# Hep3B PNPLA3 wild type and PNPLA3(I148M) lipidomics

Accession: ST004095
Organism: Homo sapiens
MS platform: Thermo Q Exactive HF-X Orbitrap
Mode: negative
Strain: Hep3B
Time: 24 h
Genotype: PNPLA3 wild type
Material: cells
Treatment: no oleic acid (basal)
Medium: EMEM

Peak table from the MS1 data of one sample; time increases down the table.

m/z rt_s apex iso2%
210.9687 558 4.2e4 -
731.4866 560 7.7e4 -
916.5324 560 7.6e4 -
559.4002 560 7.2e4 -
744.4845 560 5.0e4 -
629.4428 560 4.6e4 -
635.4489 560 4.6e4 -
898.5604 561 3.7e5 -
1054.6530 561 2.3e5 -
946.4596 561 7.1e4 -
1014.4463 561 4.9e4 -
742.5831 561 4.9e4 -
794.5014 561 4.9e4 -
952.4762 562 9.8e4 -
878.4716 562 7.6e4 -
775.6179 562 6.2e4 -
1020.4625 562 5.8e4 -
356.1440 562 5.3e4 -
738.4853 562 5.1e4 -
884.4879 563 1.6e5 -
678.4716 563 5.7e4 -
756.4822 564 1.3e5 -
831.5033 565 1.2e5 -
1287.7414 565 6.0e4 -
378.9181 565 4.1e4 -
940.5673 565 2.5e5 -
689.4951 565 2.1e5 -
1017.4932 565 1.4e5 -
1452.0284 565 7.3e4 59
918.5478 565 7.2e4 -
1585.0302 565 6.2e4 -
1079.4663 565 6.0e4 -
765.5049 565 6.0e4 -
805.5246 565 6.0e4 -
203.0597 565 5.4e4 -
694.5028 565 5.1e4 -
949.5067 566 3.5e5 23
828.4798 566 3.2e5 -
896.4675 566 9.6e4 -
839.5055 566 7.8e4 -
1011.4778 566 6.9e4 -
890.4515 566 6.7e4 -
830.5957 566 5.9e4 -
707.4869 566 5.4e4 -
879.4754 566 4.8e4 -
243.1600 566 4.3e4 -
810.5040 567 1.1e5 -
813.5418 567 9.6e4 -
1465.0075 567 6.9e4 -
1086.6780 567 5.8e4 -
285.2071 567 4.8e4 -
250.9643 567 4.7e4 -
530.3099 567 4.6e4 -
280.9829 568 7.5e4 -
302.8319 568 4.8e4 -
866.5170 569 1.8e5 24
754.5050 569 1.6e5 -
786.5302 569 1.1e5 -
924.5764 569 1.0e5 -
933.5357 569 5.4e4 -
440.4191 569 5.1e4 -
728.4491 569 4.9e4 -
742.5494 570 2.3e5 -
934.5041 570 7.8e4 -
739.5126 570 7.7e4 -
630.4499 570 6.1e4 -
297.2434 570 4.1e4 -
1502.0430 571 4.3e4 -
978.4926 572 6.0e4 -
226.9656 572 5.0e4 -
844.5234 573 5.6e4 -
680.4664 574 2.6e5 -
652.4559 574 1.2e5 -
975.5226 574 9.3e4 -
904.4879 574 7.3e4 -
486.9967 574 5.3e4 -
1478.0431 574 5.2e4 -
908.4862 574 4.9e4 -
842.5163 574 3.8e5 -
721.5512 574 2.8e5 -
715.5113 574 1.4e5 -
775.6167 574 8.0e4 -
383.3531 574 5.0e4 -
706.4663 575 1.3e5 -
875.4890 575 1.2e5 -
890.4494 575 8.8e4 -
874.4834 575 7.9e4 -
608.4511 575 6.7e4 -
964.4545 575 6.2e4 -
804.5732 575 5.1e4 -
719.4641 575 4.5e4 -
828.4798 576 3.7e5 18
804.5311 576 1.8e5 -
896.4672 576 1.4e5 -
595.3245 576 4.5e4 -
454.4352 576 4.0e4 -
869.5201 577 1.9e5 -
911.5082 577 6.7e4 -
846.4540 577 6.5e4 -
1536.0256 577 6.1e4 -
808.4608 577 5.5e4 -
703.5913 577 4.3e4 -
220.8771 578 5.1e4 -
778.4646 579 1.0e5 -
901.5065 579 9.8e4 -
778.5424 579 6.8e4 -
813.5487 579 6.0e4 -
773.5234 580 3.8e5 -
765.5287 580 7.3e4 -
716.6150 580 6.2e4 -
843.5203 581 1.9e5 -
777.5390 582 2.8e5 -
892.5316 582 1.9e5 -
854.4968 582 1.5e5 -
910.5039 582 1.1e5 -
895.5353 582 8.2e4 -
223.0279 582 7.7e4 -
216.8792 582 6.0e4 -
951.2352 583 1.7e5 83
960.5191 583 5.6e4 -
825.5022 583 5.7e4 -
871.5391 584 7.6e4 -
774.9223 584 4.8e4 -
1084.6643 585 3.0e5 -
573.4164 585 1.2e5 -
1339.7346 585 7.9e4 -
780.5189 585 7.4e4 -
482.3357 585 6.4e4 -
329.2332 585 5.5e4 -
993.4940 586 2.9e5 -
1716.0414 586 2.4e5 64
1587.0493 586 1.4e5 -
1061.4806 586 9.8e4 -
495.4785 586 4.6e4 -
1595.0172 587 2.0e5 -
987.4757 587 1.9e5 -
864.8809 587 1.3e5 -
481.3321 588 2.0e5 -
1742.0574 588 1.7e5 -
727.6000 588 1.6e5 -
1225.7385 588 1.4e5 -
743.5951 588 1.3e5 -
681.6152 588 1.0e5 -
732.5210 588 9.6e4 -
302.8329 588 8.0e4 -
743.6344 588 7.4e4 -
299.9189 589 1.9e5 -
737.4566 589 9.9e4 -
794.5551 589 8.1e4 -
813.5614 589 4.9e4 -
805.4828 590 2.4e5 -
1621.0322 591 1.7e5 -
1573.0895 591 1.0e5 -
220.8835 591 7.0e4 -
859.5858 591 2.3e5 41
891.2376 591 1.1e5 -
875.9305 591 1.1e5 -
883.0595 591 1.1e5 -
1613.0629 591 7.7e4 -
233.9301 591 6.1e4 -
1019.5084 592 2.8e5 -
883.6362 592 2.3e5 -
1768.0744 592 2.1e5 61
1013.4926 592 1.5e5 -
839.6182 592 9.6e4 -
216.8792 592 8.0e4 -
645.4977 592 7.4e4 -
830.5955 592 7.0e4 -
1639.0802 592 6.9e4 -
221.1347 592 6.2e4 -
738.5808 592 5.4e4 -
900.5762 593 3.1e5 -
742.6323 593 1.3e5 -
1081.4787 593 1.2e5 -
1087.4961 593 1.1e5 -
816.5013 593 5.9e4 -
239.0922 593 5.4e4 -
707.4665 593 5.4e4 -
211.0971 593 5.2e4 -
226.9654 593 4.9e4 -
740.5244 594 1.1e5 -
910.5057 594 6.1e4 -
218.8775 594 4.4e4 -
841.6279 595 9.6e4 -
901.5056 595 6.9e4 -
215.1283 595 4.7e4 -
922.6110 596 1.2e5 -
828.5417 596 7.1e4 -
228.9054 596 6.4e4 -
271.2278 597 5.3e4 -
409.3112 597 5.1e4 -
861.5449 598 2.2e5 -
868.5323 598 1.8e5 -
872.4664 598 1.7e5 -
850.4886 598 1.7e5 -
866.4504 598 1.7e5 -
664.4776 598 7.6e4 -
816.4357 598 7.0e4 -
812.5207 598 6.5e4 -
695.4656 598 6.4e4 -
783.5867 598 6.4e4 -
756.5194 598 4.1e4 -
302.8279 598 4.0e4 -
754.4639 599 2.4e5 -
763.5629 599 2.2e5 22
800.4728 599 1.1e5 -
822.4524 599 9.5e4 -
300.0964 599 7.9e4 -
940.4556 599 6.0e4 -
741.5275 599 5.3e4 -
890.4404 599 4.2e4 -
718.4823 600 1.2e5 -
787.4748 600 9.6e4 -
329.0324 600 6.9e4 -
244.9852 600 1.5e5 -
676.4925 600 9.4e4 -
264.9343 600 4.8e4 -
898.4823 601 6.3e4 -
280.9830 601 5.1e4 -
780.4808 602 1.5e5 -
862.5602 603 3.2e5 -
760.4952 603 1.3e5 -
294.1793 603 6.2e4 -
759.5641 604 1.7e5 -
1588.0564 604 9.7e4 -
529.3898 604 9.4e4 -
1562.0413 604 8.7e4 -
1512.0256 604 6.6e4 -
313.2383 604 6.3e4 -
736.5750 604 5.2e4 -
215.0921 604 4.5e4 -
730.5481 605 2.6e5 -
1297.7636 605 6.7e4 -
1110.6903 605 6.1e4 -
817.6915 606 1.6e5 -
876.5715 606 1.1e5 -
786.5396 606 1.0e5 -
499.4357 606 9.0e4 -
220.8771 606 8.4e4 -
927.5948 606 8.0e4 -
825.4568 607 2.0e5 -
825.6219 607 1.4e5 -
814.5172 607 1.4e5 -
206.1416 607 1.3e5 -
1028.5078 607 1.2e5 -
760.5686 607 8.4e4 -
845.5191 608 2.8e5 -
766.5294 608 1.5e5 -
1672.0758 608 1.2e5 75
939.5274 608 9.5e4 -
1022.4898 608 9.2e4 -
938.5259 608 8.8e4 -
206.3922 608 6.6e4 -
961.5236 608 2.7e5 -
960.5200 608 2.6e5 -
954.5023 608 2.2e5 -
824.9671 608 1.5e5 -
1848.2114 608 1.4e5 49
841.5352 608 1.3e5 -
926.5920 608 9.4e4 -
206.3871 608 7.0e4 -
1538.0456 608 6.9e4 -
878.5753 608 4.5e4 -
1022.6617 609 2.9e5 -
1631.1067 609 1.6e5 -
908.5059 609 1.0e5 -
825.1023 609 9.3e4 -
818.6795 609 7.8e4 -
1580.0906 609 7.7e4 -
383.3530 609 7.6e4 -
816.6077 609 5.8e4 -
206.1358 610 1.4e5 -
1607.1001 610 1.2e5 -
1554.0737 610 7.3e4 -
835.5310 611 3.5e5 -
1136.6568 611 2.2e5 -
745.5474 611 9.0e4 -
483.4419 611 8.1e4 -
1023.6677 612 1.9e5 -
851.5154 612 7.2e4 -
467.4469 613 9.8e4 -
1069.6087 613 6.6e4 -
871.5341 614 3.4e5 -
918.5481 614 2.9e5 -
1630.1049 614 1.3e5 -
785.5178 615 2.1e5 -
986.5340 615 7.1e4 -
1516.0388 616 3.3e5 -
715.6131 616 9.6e4 -
820.4543 616 6.1e4 -
1473.9911 616 3.7e5 34
872.4679 616 2.5e5 -
866.4499 616 2.2e5 -
736.8583 616 2.0e5 -
730.7060 616 1.5e5 -
214.1345 616 1.5e5 -
742.3482 616 1.4e5 -
1568.0755 616 9.0e4 -
1492.0369 616 7.9e4 -
730.6730 617 6.8e4 -
785.5328 618 2.8e5 -
701.5839 618 2.6e5 -
1542.0558 618 2.6e5 -
736.1327 618 1.8e5 -
221.1544 618 1.1e5 -
297.1621 618 8.7e4 -
1500.0051 619 2.9e5 48
730.6580 619 1.1e5 -
1485.0176 619 1.0e5 -
551.4793 619 8.3e4 -
745.5504 619 8.0e4 -
1511.0310 620 1.6e5 -
214.3798 622 2.6e5 -
815.5073 622 2.3e5 -
927.5217 622 1.2e5 -
796.5916 622 1.1e5 -
482.3355 622 7.7e4 -
876.4950 623 1.3e5 -
756.4125 623 1.3e5 -
1195.7314 623 1.3e5 -
768.6801 623 1.2e5 -
1432.1329 623 9.9e4 -
1526.0223 624 3.5e5 48
720.5902 624 3.1e5 -
815.6522 624 2.8e5 -
892.4660 624 1.8e5 -
687.4801 624 9.6e4 -
485.0000 624 9.3e4 -
1537.0478 624 3.0e5 43
727.6009 624 2.2e5 -
743.5947 624 1.5e5 -
798.6504 624 1.1e5 -
831.6469 624 8.9e4 -
822.5230 625 2.3e5 -
898.4827 625 2.2e5 -
702.5047 625 1.7e5 -
397.3685 625 1.3e5 -
302.8299 625 1.1e5 -
544.4503 625 9.5e4 -
734.4876 625 7.6e4 -
839.6140 625 7.3e4 -
329.0326 625 6.8e4 -
211.0971 625 5.9e4 -
849.5674 626 2.8e5 -
571.4693 626 1.5e5 -
795.6347 626 1.5e5 -
474.2860 626 9.1e4 -
869.5353 626 8.0e4 -
216.8792 626 6.1e4 -
293.1758 627 3.8e5 -
1458.1494 627 1.7e5 -
951.5212 627 1.7e5 -
953.5364 627 1.5e5 -
299.9190 627 1.4e5 -
846.5304 627 1.3e5 -
860.5869 627 1.3e5 -
508.4736 627 1.3e5 -
683.6106 627 8.8e4 -
212.9104 627 8.5e4 -
910.5544 628 3.2e5 -
721.5855 628 2.2e5 -
823.6241 628 1.7e5 -
699.6172 628 1.5e5 -
773.1483 628 1.3e5 -
773.9465 628 1.0e5 -
219.8784 628 7.2e4 -
971.4812 628 6.9e4 -
909.5076 629 2.2e5 -
714.5531 629 1.8e5 -
735.5815 629 1.7e5 -
1548.0747 629 1.7e5 56
773.9196 629 1.4e5 -
206.9722 629 9.5e4 -
816.6079 629 8.5e4 -
743.6339 629 7.9e4 -
228.9054 629 7.9e4 -
859.5856 630 3.1e5 -
794.5561 630 2.7e5 -
714.5010 630 2.1e5 -
1094.6848 630 1.8e5 -
829.5475 630 1.5e5 -
233.9302 630 6.6e4 -
297.1624 630 6.5e4 -
903.4926 631 1.6e5 -
226.9780 631 1.5e5 -
779.8408 631 1.5e5 -
767.3038 631 1.3e5 -
294.1793 631 9.8e4 -
780.4816 631 9.7e4 -
833.5197 631 2.3e5 -
795.5882 631 1.7e5 -
911.5573 631 1.2e5 -
236.1051 631 8.7e4 -
302.8270 631 5.3e4 -
740.5181 633 2.1e5 -
773.1315 633 1.3e5 -
241.9961 633 1.0e5 -
551.4792 633 6.8e4 -
707.6316 633 6.4e4 -
803.5543 633 1.8e5 -
